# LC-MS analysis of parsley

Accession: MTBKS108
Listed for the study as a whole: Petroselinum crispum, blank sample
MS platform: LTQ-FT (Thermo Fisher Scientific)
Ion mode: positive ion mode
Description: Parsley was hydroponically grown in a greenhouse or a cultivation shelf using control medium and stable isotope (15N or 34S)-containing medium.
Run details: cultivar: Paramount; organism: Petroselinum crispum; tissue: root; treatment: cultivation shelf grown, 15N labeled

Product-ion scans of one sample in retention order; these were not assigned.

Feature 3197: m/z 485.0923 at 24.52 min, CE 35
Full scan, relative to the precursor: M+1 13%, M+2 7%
355.0845:100 467.1396:7

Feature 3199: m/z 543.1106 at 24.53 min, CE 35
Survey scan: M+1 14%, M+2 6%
233.0765:5 309.0367:10 319.1089:4 337.0384:100 338.0503:24 413.0476:91 414.1030:22 525.1654:14 526.2471:5

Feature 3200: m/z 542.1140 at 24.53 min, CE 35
233.1050:5 308.0464:10 309.0754:5 319.1701:4 336.0111:86 337.0834:61 412.0204:100 413.1558:25 524.2859:17

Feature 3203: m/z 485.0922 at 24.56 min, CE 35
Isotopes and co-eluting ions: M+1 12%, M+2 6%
355.0833:100 467.1800:8

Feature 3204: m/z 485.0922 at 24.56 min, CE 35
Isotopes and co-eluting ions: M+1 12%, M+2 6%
355.1321:100 356.1133:18 467.1940:7

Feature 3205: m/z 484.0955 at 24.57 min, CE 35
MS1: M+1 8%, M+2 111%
354.0830:100 355.1327:32 466.3044:7

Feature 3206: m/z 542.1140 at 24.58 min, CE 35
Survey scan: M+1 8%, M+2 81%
232.1116:4 233.1342:6 308.2714:10 309.1906:6 335.2994:11 336.0484:90 337.1232:57 411.2459:12 412.0983:100 413.1891:23 524.2844:19

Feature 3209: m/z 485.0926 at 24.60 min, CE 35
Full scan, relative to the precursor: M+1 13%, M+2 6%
355.1012:100 356.0970:25 467.1248:7

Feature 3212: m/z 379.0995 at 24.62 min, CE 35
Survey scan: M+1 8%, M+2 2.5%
135.0538:7 181.1511:13 215.9972:4 217.0452:6 230.9230:11 244.2635:5 245.9502:6 247.1913:11 275.1644:8 277.0417:6 288.3407:5 314.2128:6 320.1853:8 333.2817:32 334.0005:4 343.1435:17 347.3673:5 349.0694:4 361.1279:100 369.3930:10

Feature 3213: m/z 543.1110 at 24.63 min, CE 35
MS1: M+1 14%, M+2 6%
232.9872:6 309.1516:4 310.1850:6 311.1040:5 321.0904:4 336.9955:55 338.0399:85 339.1187:92 413.0970:34 414.1478:100 415.1480:60 526.2146:18 527.2221:11

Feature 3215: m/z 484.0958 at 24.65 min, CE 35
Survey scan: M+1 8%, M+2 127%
354.0714:100 355.0381:31 466.3167:9

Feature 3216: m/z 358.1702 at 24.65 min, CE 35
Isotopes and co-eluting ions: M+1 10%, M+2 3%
208.8593:13 258.8133:17 294.9794:100 340.2876:21 340.9320:33

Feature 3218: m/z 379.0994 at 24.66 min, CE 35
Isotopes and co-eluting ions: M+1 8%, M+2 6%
148.9157:15 185.1873:6 216.9825:9 231.1328:8 245.2255:4 246.9466:10 261.2695:7 289.1421:4 333.0184:5 343.3033:25 347.1677:5 361.1313:100

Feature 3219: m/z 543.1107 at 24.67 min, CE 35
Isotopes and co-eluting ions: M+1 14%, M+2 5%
233.1113:5 235.0679:4 310.0456:4 311.0902:11 337.0319:50 338.0793:87 339.0686:98 413.0858:39 414.0884:100 415.0552:83 526.1291:17 527.2664:13

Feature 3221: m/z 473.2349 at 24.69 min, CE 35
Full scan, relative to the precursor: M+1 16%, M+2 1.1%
221.1600:49 265.1076:100 292.9327:25 429.2346:34 441.0233:30 449.6651:30 453.3890:21 454.9728:70

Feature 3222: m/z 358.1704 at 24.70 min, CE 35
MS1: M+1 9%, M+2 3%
114.9402:10 209.0764:5 258.2678:8 258.9229:22 262.0937:5 294.3448:19 294.9983:100 340.7248:81

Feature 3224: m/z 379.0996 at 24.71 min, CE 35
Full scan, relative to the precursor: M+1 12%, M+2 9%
149.1178:64 231.0823:18 244.9504:19 246.7882:20 264.0881:12 265.3295:13 275.1139:26 289.1069:25 297.1412:19 304.8135:46 333.3973:32 335.0767:15 361.1425:100 369.3695:16 370.1342:10

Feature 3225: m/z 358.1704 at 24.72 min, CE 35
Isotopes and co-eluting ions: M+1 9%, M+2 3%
197.1214:15 258.7596:16 259.7955:4 285.0746:6 293.3117:5 294.2350:10 294.9534:100 296.0976:13 315.1972:12 340.7085:96 341.6839:21

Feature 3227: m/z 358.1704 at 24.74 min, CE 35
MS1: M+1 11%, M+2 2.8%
115.0006:5 208.7996:6 258.7737:24 294.9894:100 340.2996:24 340.9810:29

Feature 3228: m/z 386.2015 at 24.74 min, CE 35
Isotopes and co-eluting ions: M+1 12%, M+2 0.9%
155.9185:13 177.9626:15 215.0385:21 265.1148:28 266.1463:33 283.2587:8 294.8033:100 319.2617:36 320.6922:10 324.7374:9 328.3433:10 343.1208:19 350.0114:17 351.8487:13 365.9206:12 367.2648:60 368.2450:93 369.2360:26

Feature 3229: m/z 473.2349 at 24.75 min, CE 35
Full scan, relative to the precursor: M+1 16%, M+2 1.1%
263.6324:78 341.0605:93 455.2846:100 463.8124:71

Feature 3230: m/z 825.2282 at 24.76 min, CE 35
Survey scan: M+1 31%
693.1230:100 708.9788:83 760.4034:56 777.2511:67 779.2694:55

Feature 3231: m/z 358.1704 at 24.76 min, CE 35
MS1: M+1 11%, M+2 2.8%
196.8943:8 208.8204:5 229.1057:4 258.7074:16 259.9478:4 294.8719:49 295.9725:11 297.2770:4 315.1323:6 340.8572:100 341.8832:8

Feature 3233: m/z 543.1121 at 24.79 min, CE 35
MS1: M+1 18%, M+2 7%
233.0469:6 309.0603:12 319.1614:6 336.2062:16 337.0547:100 412.2653:20 413.1226:74 525.1752:12

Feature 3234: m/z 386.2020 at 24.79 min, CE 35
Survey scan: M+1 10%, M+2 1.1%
115.0338:14 161.2055:10 163.0850:10 205.9458:8 229.1531:11 254.0291:20 259.0416:32 265.1890:35 266.1142:6 269.2166:37 295.1458:100 312.2987:9 341.0396:8 342.3883:9 352.0409:11 367.1789:83 368.1814:94 371.1934:12

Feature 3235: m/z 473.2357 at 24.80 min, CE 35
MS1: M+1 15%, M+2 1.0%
264.7748:40 295.0840:71 339.3168:49 383.2503:72 464.2827:100

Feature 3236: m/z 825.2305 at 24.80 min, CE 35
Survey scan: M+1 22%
619.4225:46 692.8757:100 734.8254:63

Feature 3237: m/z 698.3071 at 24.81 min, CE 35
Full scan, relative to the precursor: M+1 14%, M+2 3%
424.0790:81 536.4910:49 538.0059:59 566.5145:40 616.9769:45 633.7423:100

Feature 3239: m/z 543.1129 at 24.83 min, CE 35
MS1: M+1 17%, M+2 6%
233.1223:6 309.1797:10 319.0898:5 336.1668:15 337.0847:100 412.0845:17 413.0984:76 525.2155:11

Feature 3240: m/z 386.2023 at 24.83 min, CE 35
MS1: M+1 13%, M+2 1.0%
115.0067:7 132.8955:7 214.8701:17 223.0734:6 259.0486:31 265.1497:81 266.0889:4 295.0482:52 339.0200:6 340.9816:13 367.1814:100 368.3773:31
